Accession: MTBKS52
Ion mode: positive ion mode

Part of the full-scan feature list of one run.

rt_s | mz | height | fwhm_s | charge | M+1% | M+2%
1041 | 600.549 | 5.8e1 | 7 | - | - | -
1041 | 589.533 | 5.8e1 | 5 | - | - | -
1041 | 531.382 | 4.5e1 | 7 | - | - | -
1041 | 716.685 | 4.4e1 | 8 | - | - | -
1041 | 673.620 | 3.7e1 | 5 | - | - | -
1041 | 541.551 | 3.4e1 | 6 | - | - | -
1041 | 776.533 | 3.3e1 | 5 | - | - | -
1041 | 585.489 | 3.0e1 | 4 | - | - | -
1041 | 447.890 | 2.5e1 | 10 | - | - | -
1041 | 576.391 | 1.1e1 | 5 | - | - | -
1042 | 546.497 | 6.0e1 | 7 | - | - | -
1042 | 603.560 | 5.4e1 | 4 | - | - | -
1042 | 649.643 | 5.2e1 | 3 | - | - | -
1042 | 601.540 | 4.8e1 | 8 | - | - | -
1042 | 541.535 | 4.5e1 | 5 | - | - | -
1042 | 643.582 | 3.6e1 | 3 | - | - | -
1042 | 730.712 | 3.5e1 | 5 | - | - | -
1042 | 545.472 | 2.7e1 | 10 | - | - | -
1042 | 143.066 | 2.0e1 | 11 | - | - | -
1042 | 560.504 | 6.2e1 | 10 | - | - | -
1042 | 617.578 | 5.5e1 | 6 | - | - | -
1042 | 675.654 | 4.2e1 | 12 | - | - | -
1042 | 653.666 | 4.2e1 | 4 | - | - | -
1042 | 732.723 | 3.9e1 | 6 | - | - | -
1042 | 573.497 | 3.9e1 | 12 | - | - | -
1042 | 401.933 | 2.8e1 | 7 | - | - | -
1042 | 877.827 | 2.7e1 | 16 | - | - | -
1042 | 468.440 | 2.5e1 | 7 | - | - | -
1042 | 243.937 | 2.3e1 | 5 | - | - | -
1042 | 517.457 | 2.0e1 | 5 | - | - | -
1042 | 447.908 | 1.9e1 | 4 | - | - | -
1043 | 690.673 | 6.4e1 | 5 | - | - | -
1043 | 619.583 | 6.3e1 | 8 | - | - | -
1043 | 702.666 | 4.6e1 | 5 | - | - | -
1043 | 698.216 | 4.5e1 | 8 | - | - | -
1043 | 558.493 | 4.2e1 | 8 | - | - | -
1043 | 684.632 | 4.2e1 | 3 | - | - | -
1043 | 685.624 | 3.1e1 | 4 | - | - | -
1043 | 671.613 | 2.8e1 | 7 | - | - | -
1043 | 710.509 | 1.4e1 | 4 | - | - | -
1043 | 629.567 | 4.3e1 | 6 | - | - | -
1043 | 625.648 | 4.1e1 | 7 | - | - | -
1043 | 480.456 | 3.8e1 | 6 | - | - | -
1043 | 685.184 | 2.7e1 | 5 | - | - | -
1043 | 355.272 | 2.3e1 | 4 | - | - | -
1044 | 510.493 | 6.4e1 | 12 | - | - | -
1044 | 649.633 | 5.7e1 | 13 | - | - | -
1044 | 665.669 | 5.0e1 | 10 | - | - | -
1044 | 689.663 | 4.6e1 | 5 | - | - | -
1044 | 555.559 | 4.4e1 | 9 | - | - | -
1044 | 443.330 | 3.3e1 | 5 | - | - | -
1044 | 478.428 | 2.3e1 | 3 | - | - | -
1044 | 408.362 | 1.3e1 | 5 | - | - | -
1044 | 637.635 | 6.4e1 | 8 | - | - | -
1044 | 597.600 | 6.0e1 | 13 | - | - | -
1044 | 520.475 | 5.4e1 | 4 | - | - | -
1044 | 583.591 | 4.9e1 | 5 | - | - | -
1044 | 684.195 | 3.8e1 | 7 | - | - | -
1044 | 527.519 | 2.3e1 | 6 | - | - | -
1045 | 521.479 | 3.2e1 | 9 | - | - | -
1045 | 533.480 | 3.0e1 | 5 | - | - | -
1045 | 651.851 | 1.8e1 | 7 | - | - | -
1045 | 313.231 | 1.7e1 | 5 | - | - | -
1045 | 102.086 | 1.5e1 | 4 | - | - | -
1045 | 688.657 | 6.5e1 | 17 | - | - | -
1045 | 569.568 | 5.6e1 | 7 | - | - | -
1045 | 670.611 | 5.5e1 | 8 | - | - | -
1045 | 702.674 | 5.0e1 | 5 | - | - | -
1045 | 572.515 | 5.0e1 | 11 | - | - | -
1045 | 645.602 | 4.5e1 | 5 | - | - | -
1045 | 482.463 | 3.8e1 | 3 | - | - | -
1045 | 701.654 | 2.7e1 | 7 | - | - | -
1045 | 457.322 | 2.1e1 | 5 | - | - | -
1046 | 642.588 | 6.5e1 | 6 | - | - | -
1046 | 551.523 | 6.2e1 | 9 | - | - | -
1046 | 663.649 | 5.3e1 | 4 | - | - | -
1046 | 530.457 | 3.1e1 | 8 | - | - | -
1046 | 741.873 | 2.7e1 | 4 | - | - | -
1046 | 530.834 | 2.6e1 | 9 | - | - | -
1046 | 770.841 | 5.8e1 | 5 | - | - | -
1046 | 575.525 | 5.4e1 | 4 | - | - | -
1046 | 587.518 | 4.2e1 | 4 | - | - | -
1046 | 667.647 | 3.4e1 | 5 | - | - | -
1046 | 974.809 | 3.0e1 | 10 | - | - | -
1046 | 765.536 | 1.9e1 | 4 | - | - | -
1046 | 143.071 | 1.5e1 | 3 | - | - | -
1047 | 656.596 | 5.8e1 | 6 | - | - | -
1047 | 559.497 | 3.8e1 | 3 | - | - | -
1047 | 740.697 | 2.9e1 | 5 | - | - | -
1047 | 500.502 | 2.5e1 | 5 | - | - | -
1047 | 870.776 | 2.4e1 | 7 | - | - | -
1047 | 787.829 | 1.7e1 | 3 | - | - | -
1047 | 577.545 | 5.9e1 | 5 | - | - | -
1047 | 589.528 | 5.6e1 | 3 | - | - | -
1047 | 563.522 | 5.4e1 | 14 | - | - | -
1047 | 549.501 | 5.1e1 | 11 | - | - | -
1047 | 539.530 | 4.8e1 | 19 | - | - | -
1047 | 496.481 | 4.8e1 | 12 | - | - | -
1047 | 509.471 | 3.4e1 | 10 | - | - | -
1047 | 545.483 | 2.6e1 | 3 | - | - | -
1047 | 464.418 | 2.1e1 | 6 | - | - | -
1048 | 603.551 | 6.1e1 | 3 | - | - | -
1048 | 575.516 | 4.5e1 | 3 | - | - | -
1048 | 508.480 | 4.4e1 | 4 | - | - | -
1048 | 525.511 | 4.3e1 | 9 | - | - | -
1048 | 541.538 | 3.9e1 | 3 | - | - | -
1048 | 406.321 | 3.5e1 | 6 | - | - | -
1048 | 107.967 | 1.4e1 | 4 | - | - | -
1048 | 721.570 | 4.3e1 | 7 | - | - | -
1048 | 583.598 | 3.9e1 | 4 | - | - | -
1048 | 687.652 | 3.8e1 | 4 | - | - | -
1048 | 571.589 | 1.7e1 | 8 | - | - | -
1049 | 647.626 | 5.8e1 | 4 | - | - | -
1049 | 600.541 | 5.7e1 | 5 | - | - | -
1049 | 561.515 | 4.9e1 | 4 | - | - | -
1049 | 673.634 | 3.9e1 | 4 | - | - | -
1049 | 605.891 | 2.8e1 | 4 | - | - | -
1049 | 717.688 | 2.5e1 | 4 | - | - | -
1049 | 731.435 | 2.4e1 | 2 | - | - | -
1049 | 512.515 | 5.5e1 | 5 | - | - | -
1049 | 539.521 | 4.7e1 | 10 | - | - | -
1049 | 838.815 | 4.4e1 | 5 | - | - | -
1049 | 555.562 | 3.5e1 | 8 | - | - | -
1049 | 447.899 | 3.2e1 | 9 | - | - | -
1049 | 583.882 | 1.7e1 | 7 | - | - | -
1049 | 503.425 | 1.6e1 | 6 | - | - | -
1050 | 642.577 | 6.4e1 | 6 | - | - | -
1050 | 684.621 | 5.4e1 | 6 | - | - | -
1050 | 677.665 | 3.8e1 | 6 | - | - | -
1050 | 735.752 | 2.1e1 | 4 | - | - | -
1050 | 502.424 | 1.5e1 | 6 | - | - | -
1050 | 304.976 | 1.4e1 | 6 | - | - | -
1050 | 690.677 | 6.2e1 | 8 | - | - | -
1050 | 770.830 | 5.4e1 | 8 | - | - | -
1051 | 741.855 | 2.8e1 | 3 | - | - | -
1051 | 466.423 | 2.3e1 | 3 | - | - | -
1051 | 786.774 | 1.4e1 | 6 | - | - | -
1051 | 546.493 | 5.5e1 | 8 | - | - | -
1051 | 555.548 | 4.6e1 | 4 | - | - | -
1051 | 558.485 | 4.3e1 | 4 | - | - | -
1051 | 541.532 | 3.3e1 | 3 | - | - | -
1051 | 492.452 | 3.3e1 | 5 | - | - | -
1051 | 478.434 | 2.3e1 | 7 | - | - | -
1051 | 102.088 | 1.6e1 | 8 | - | - | -
1051 | 467.424 | 1.4e1 | 6 | - | - | -
1052 | 549.510 | 5.2e1 | 16 | - | - | -
1052 | 494.462 | 4.4e1 | 10 | - | - | -
1052 | 629.564 | 4.2e1 | 9 | - | - | -
1052 | 1142.691 | 1.6e1 | 6 | - | - | -
1052 | 688.660 | 6.6e1 | 5 | - | - | -
1052 | 680.683 | 6.2e1 | 8 | - | - | -
1052 | 526.530 | 6.0e1 | 10 | - | - | -
1052 | 686.657 | 5.7e1 | 15 | - | - | -
1052 | 670.631 | 5.4e1 | 6 | - | - | -
1052 | 551.530 | 5.4e1 | 7 | - | - | -
1052 | 627.565 | 3.2e1 | 4 | - | - | -
1052 | 559.492 | 3.1e1 | 3 | - | - | -
1052 | 732.731 | 3.1e1 | 6 | - | - | -
1052 | 728.708 | 3.1e1 | 5 | - | - | -
1052 | 490.432 | 2.4e1 | 5 | - | - | -
1052 | 470.460 | 1.9e1 | 7 | - | - | -
1053 | 589.541 | 6.2e1 | 9 | - | - | -
1053 | 647.611 | 6.1e1 | 5 | - | - | -
1053 | 611.614 | 5.1e1 | 7 | - | - | -
1053 | 506.465 | 4.6e1 | 8 | - | - | -
1053 | 523.495 | 4.3e1 | 3 | - | - | -
1053 | 514.428 | 1.7e1 | 3 | - | - | -
1053 | 855.811 | 1.3e1 | 5 | - | - | -
1053 | 508.477 | 5.2e1 | 19 | - | - | -
1053 | 615.542 | 4.9e1 | 5 | - | - | -
1053 | 704.698 | 4.6e1 | 6 | - | - | -
1053 | 587.527 | 4.6e1 | 7 | - | - | -
1053 | 498.499 | 4.2e1 | 4 | - | - | -
1053 | 513.399 | 3.7e1 | 5 | - | - | -
1053 | 938.761 | 2.9e1 | 3 | - | - | -
1053 | 443.333 | 2.9e1 | 5 | - | - | -
1053 | 484.488 | 2.6e1 | 3 | - | - | -
1053 | 695.721 | 2.4e1 | 3 | - | - | -
1053 | 764.493 | 1.3e1 | 4 | - | - | -
1054 | 700.662 | 5.5e1 | 12 | - | - | -
1054 | 670.613 | 5.0e1 | 7 | - | - | -
1054 | 413.260 | 4.3e1 | 4 | - | - | -
1054 | 527.514 | 3.2e1 | 4 | - | - | -
1054 | 504.445 | 3.0e1 | 5 | - | - | -
1054 | 741.875 | 3.6e1 | 4 | - | - | -
1054 | 654.575 | 3.0e1 | 3 | - | - | -
1054 | 573.509 | 3.0e1 | 4 | - | - | -
1054 | 528.535 | 2.9e1 | 6 | - | - | -
1054 | 575.407 | 1.7e1 | 4 | - | - | -
1055 | 524.515 | 6.5e1 | 4 | - | - | -
1055 | 721.567 | 4.4e1 | 10 | - | - | -
1055 | 742.504 | 2.0e1 | 5 | - | - | -
1055 | 553.533 | 5.3e1 | 4 | - | - | -
1055 | 551.520 | 5.0e1 | 4 | - | - | -
1055 | 679.693 | 3.4e1 | 7 | - | - | -
1055 | 243.942 | 2.7e1 | 5 | - | - | -
1055 | 484.483 | 2.5e1 | 2 | - | - | -
1055 | 454.445 | 1.5e1 | 5 | - | - | -
1056 | 157.081 | 5.0e1 | 31 | - | - | -
1056 | 628.574 | 4.9e1 | 5 | - | - | -
1056 | 406.333 | 3.8e1 | 7 | - | - | -
1056 | 100.112 | 3.3e1 | 4 | - | - | -
1056 | 482.468 | 2.4e1 | 5 | - | - | -
1056 | 787.822 | 2.4e1 | 6 | - | - | -
1056 | 186.151 | 1.9e1 | 5 | - | - | -
1056 | 469.921 | 5.3e1 | 16 | - | - | -
1056 | 102.127 | 3.1e1 | 3 | - | - | -
1056 | 492.449 | 3.0e1 | 5 | - | - | -
1056 | 107.967 | 1.6e1 | 8 | - | - | -
1057 | 1142.707 | 3.2e1 | 6 | - | - | -
1057 | 553.545 | 5.5e1 | 6 | - | - | -
1057 | 870.771 | 4.0e1 | 9 | - | - | -
1057 | 719.831 | 3.3e1 | 6 | - | - | -
1057 | 1210.713 | 3.1e1 | 7 | - | - | -
1057 | 877.828 | 3.0e1 | 5 | - | - | -
1057 | 855.823 | 2.6e1 | 7 | - | - | -
1057 | 543.464 | 2.0e1 | 6 | - | - | -
1057 | 462.840 | 1.3e1 | 5 | - | - | -
1058 | 510.500 | 5.3e1 | 6 | - | - | -
1058 | 1246.763 | 4.1e1 | 3 | - | - | -
1058 | 809.841 | 4.1e1 | 14 | - | - | -
1058 | 665.670 | 3.9e1 | 4 | - | - | -
1058 | 877.843 | 3.6e1 | 6 | - | - | -
1058 | 537.894 | 3.4e1 | 5 | - | - | -
1058 | 673.875 | 3.3e1 | 5 | - | - | -
1058 | 1074.731 | 3.2e1 | 6 | - | - | -
1058 | 787.835 | 3.0e1 | 12 | - | - | -
1058 | 991.792 | 3.0e1 | 3 | - | - | -
1058 | 593.577 | 5.1e1 | 6 | - | - | -
1058 | 938.749 | 5.0e1 | 9 | - | - | -
1058 | 469.914 | 4.6e1 | 4 | - | - | -
1058 | 702.668 | 4.0e1 | 2 | - | - | -
1058 | 544.484 | 2.5e1 | 3 | - | - | -
1058 | 518.461 | 2.4e1 | 3 | - | - | -
1058 | 1059.781 | 2.0e1 | 8 | - | - | -
1059 | 658.607 | 6.4e1 | 4 | - | - | -
1059 | 554.551 | 6.3e1 | 3 | - | - | -
1059 | 1178.771 | 4.8e1 | 4 | - | - | -
1059 | 716.687 | 4.2e1 | 4 | - | - | -
1059 | 1314.745 | 3.8e1 | 4 | - | - | -
1059 | 1013.807 | 3.0e1 | 5 | - | - | -
1059 | 497.481 | 2.2e1 | 5 | - | - | -
1059 | 1168.764 | 1.2e1 | 5 | - | - | -
1059 | 583.572 | 4.2e1 | 4 | - | - | -
1059 | 1006.753 | 3.6e1 | 12 | - | - | -
1059 | 668.588 | 3.2e1 | 6 | - | - | -
1059 | 940.780 | 1.9e1 | 4 | - | - | -
1059 | 446.882 | 1.6e1 | 4 | - | - | -
1060 | 1042.790 | 6.6e1 | 8 | 1 | 38 | -
1060 | 690.684 | 5.3e1 | 2 | - | - | -
1060 | 549.517 | 4.8e1 | 4 | - | - | -
1060 | 670.628 | 4.5e1 | 6 | - | - | -
1060 | 653.672 | 3.8e1 | 3 | - | - | -
1060 | 421.321 | 3.4e1 | 5 | - | - | -
1060 | 786.808 | 2.6e1 | 6 | - | - | -
1060 | 470.467 | 1.8e1 | 5 | - | - | -
1060 | 565.540 | 5.4e1 | 5 | - | - | -
1060 | 563.527 | 4.3e1 | 7 | - | - | -
1060 | 703.674 | 3.6e1 | 7 | - | - | -
1060 | 673.885 | 3.6e1 | 7 | - | - | -
1060 | 945.816 | 3.4e1 | 8 | - | - | -
1060 | 740.701 | 2.1e1 | 4 | - | - | -
1061 | 617.561 | 5.6e1 | 4 | - | - | -
1061 | 666.669 | 5.6e1 | 5 | - | - | -
1061 | 601.532 | 5.6e1 | 9 | - | - | -
1061 | 605.902 | 4.7e1 | 10 | - | - | -
1061 | 413.265 | 4.7e1 | 9 | - | - | -
1061 | 518.452 | 4.0e1 | 5 | - | - | -
1061 | 945.838 | 2.7e1 | 4 | - | - | -
1061 | 519.456 | 2.2e1 | 4 | - | - | -
1061 | 452.417 | 1.9e1 | 3 | - | - | -
1061 | 464.424 | 1.1e1 | 3 | - | - | -
1061 | 1550.593 | 1.1e1 | 5 | - | - | -
1061 | 579.547 | 5.7e1 | 5 | - | - | -
1061 | 510.494 | 5.7e1 | 7 | - | - | -
1061 | 1110.766 | 5.1e1 | 5 | - | - | -
1061 | 659.610 | 4.7e1 | 4 | - | - | -
1061 | 525.502 | 4.4e1 | 12 | - | - | -
1061 | 718.723 | 4.1e1 | 6 | - | - | -
1061 | 599.521 | 2.6e1 | 5 | - | - | -
1061 | 313.232 | 1.5e1 | 7 | - | - | -
1062 | 647.615 | 5.6e1 | 8 | - | - | -
1062 | 537.508 | 4.5e1 | 8 | - | - | -
1062 | 469.922 | 4.1e1 | 6 | - | - | -
1062 | 544.472 | 3.1e1 | 3 | - | - | -
1062 | 507.450 | 2.2e1 | 5 | - | - | -
1062 | 735.781 | 1.7e1 | 5 | - | - | -
1062 | 496.477 | 4.3e1 | 10 | - | - | -
1062 | 741.856 | 4.3e1 | 6 | - | - | -
1062 | 685.418 | 4.1e1 | 7 | - | - | -
1062 | 1278.691 | 2.0e1 | 5 | - | - | -
1062 | 464.410 | 1.8e1 | 4 | - | - | -
1063 | 688.669 | 6.7e1 | 6 | - | - | -
1063 | 615.560 | 5.2e1 | 7 | - | - | -
1063 | 535.490 | 4.5e1 | 7 | - | - | -
1063 | 613.538 | 4.2e1 | 5 | - | - | -
1063 | 691.687 | 4.2e1 | 5 | - | - | -
1063 | 558.494 | 4.2e1 | 4 | - | - | -
1063 | 532.474 | 3.6e1 | 3 | - | - | -
1063 | 523.493 | 3.6e1 | 3 | - | - | -
1063 | 569.579 | 3.6e1 | 6 | - | - | -
1063 | 401.935 | 3.1e1 | 8 | - | - | -
1063 | 726.685 | 2.8e1 | 7 | - | - | -
1063 | 692.684 | 6.4e1 | 4 | - | - | -
1063 | 649.641 | 5.3e1 | 2 | - | - | -
1063 | 706.715 | 3.9e1 | 2 | - | - | -
1063 | 129.987 | 3.3e1 | 8 | - | - | -
1063 | 504.443 | 2.4e1 | 6 | - | - | -
1064 | 526.521 | 6.3e1 | 10 | - | - | -
1064 | 522.493 | 6.0e1 | 7 | - | - | -
1064 | 734.767 | 5.1e1 | 4 | - | - | -
1064 | 675.642 | 5.0e1 | 3 | - | - | -
1064 | 677.671 | 5.0e1 | 4 | - | - | -
1064 | 587.519 | 4.8e1 | 7 | - | - | -
1064 | 469.913 | 4.2e1 | 4 | - | - | -
1064 | 657.599 | 3.7e1 | 11 | - | - | -
1064 | 421.332 | 3.0e1 | 4 | - | - | -
1064 | 695.499 | 2.8e1 | 4 | - | - | -
1064 | 611.508 | 2.7e1 | 4 | - | - | -
1064 | 742.720 | 2.4e1 | 4 | - | - | -
1064 | 617.571 | 5.9e1 | 4 | - | - | -
1064 | 549.508 | 4.5e1 | 2 | - | - | -
1064 | 572.500 | 4.3e1 | 5 | - | - | -
1064 | 541.553 | 3.3e1 | 7 | - | - | -
1064 | 523.499 | 3.3e1 | 5 | - | - | -
1064 | 698.637 | 3.2e1 | 3 | - | - | -
1064 | 570.479 | 3.1e1 | 5 | - | - | -
1064 | 766.742 | 1.2e1 | 4 | - | - | -
1065 | 561.508 | 4.4e1 | 4 | - | - | -
1065 | 583.593 | 4.4e1 | 7 | - | - | -
1065 | 547.490 | 4.3e1 | 4 | - | - | -
1065 | 679.684 | 3.5e1 | 7 | - | - | -
1065 | 750.704 | 2.6e1 | 3 | - | - | -
1065 | 725.646 | 2.4e1 | 4 | - | - | -
1065 | 645.602 | 6.0e1 | 4 | - | - | -
1065 | 665.659 | 6.0e1 | 7 | - | - | -
1065 | 600.549 | 6.0e1 | 4 | - | - | -
1065 | 651.641 | 5.6e1 | 3 | - | - | -
1065 | 661.624 | 5.5e1 | 6 | - | - | -
1065 | 506.461 | 3.2e1 | 12 | - | - | -
1065 | 585.611 | 2.1e1 | 5 | - | - | -
1065 | 505.444 | 1.8e1 | 4 | - | - | -
1066 | 600.535 | 6.5e1 | 4 | - | - | -
1066 | 589.541 | 6.3e1 | 4 | - | - | -
1066 | 586.521 | 6.1e1 | 6 | - | - | -
1066 | 551.527 | 5.8e1 | 12 | - | - | -
1066 | 628.569 | 5.7e1 | 9 | - | - | -
1066 | 633.609 | 5.7e1 | 6 | - | - | -
1066 | 603.552 | 5.6e1 | 4 | - | - | -
1066 | 625.631 | 4.8e1 | 7 | - | - | -
1066 | 597.608 | 4.3e1 | 3 | - | - | -
1066 | 573.506 | 4.1e1 | 5 | - | - | -
1066 | 694.714 | 3.8e1 | 4 | - | - | -
1066 | 493.460 | 1.5e1 | 4 | - | - | -
1067 | 577.536 | 6.3e1 | 10 | - | - | -
1067 | 672.623 | 5.8e1 | 3 | - | - | -
1067 | 614.545 | 5.6e1 | 5 | - | - | -
1067 | 656.599 | 5.6e1 | 9 | - | - | -
1067 | 734.753 | 4.1e1 | 4 | - | - | -
1067 | 482.460 | 3.1e1 | 3 | - | - | -
1067 | 560.509 | 6.4e1 | 21 | - | - | -
1067 | 553.550 | 6.3e1 | 3 | - | - | -
1068 | 652.663 | 6.1e1 | 5 | - | - | -
1068 | 565.548 | 5.3e1 | 8 | - | - | -
1068 | 673.635 | 4.2e1 | 3 | - | - | -
1069 | 681.612 | 2.6e1 | 5 | - | - | -
1069 | 117.961 | 5.8e1 | 2 | - | - | -
1069 | 103.506 | 5.2e1 | 3 | - | - | -
1069 | 247.881 | 4.6e1 | 2 | - | - | -
1070 | 284.905 | 5.2e1 | 3 | - | - | -
1070 | 183.961 | 4.9e1 | 6 | - | - | -
1070 | 139.925 | 4.0e1 | 4 | - | - | -
1070 | 268.884 | 3.0e1 | 4 | - | - | -
1070 | 137.965 | 6.3e1 | 3 | - | - | -
1070 | 178.990 | 4.3e1 | 4 | - | - | -
1071 | 126.962 | 6.4e1 | 4 | - | - | -
1072 | 239.886 | 4.6e1 | 6 | - | - | -
1072 | 110.518 | 3.9e1 | 15 | - | - | -
1072 | 109.021 | 1.8e1 | 5 | - | - | -
1072 | 533.714 | 1.1e1 | 6 | - | - | -
1073 | 254.914 | 4.7e1 | 4 | - | - | -
1073 | 421.781 | 3.4e1 | 3 | - | - | -
1073 | 253.898 | 2.6e1 | 5 | - | - | -
1073 | 391.787 | 2.5e1 | 3 | - | - | -
1073 | 174.954 | 6.7e1 | 3 | - | - | -
1073 | 201.972 | 5.6e1 | 4 | - | - | -
1073 | 133.928 | 5.4e1 | 2 | - | - | -
1073 | 293.859 | 4.6e1 | 6 | - | - | -
1073 | 187.957 | 1.9e1 | 4 | - | - | -
1074 | 160.951 | 4.1e1 | 6 | - | - | -
1074 | 320.871 | 6.4e1 | 3 | - | - | -
1074 | 277.869 | 2.7e1 | 4 | - | - | -
1074 | 163.988 | 2.4e1 | 5 | - | - | -
1074 | 379.772 | 1.5e1 | 3 | - | - | -
1075 | 180.984 | 1.5e1 | 3 | - | - | -
1075 | 453.779 | 6.2e1 | 3 | - | - | -
1075 | 108.964 | 1.9e1 | 3 | - | - | -
1075 | 110.957 | 1.2e1 | 4 | - | - | -
1076 | 142.962 | 6.3e1 | 20 | - | - | -
1076 | 287.887 | 5.8e1 | 4 | - | - | -
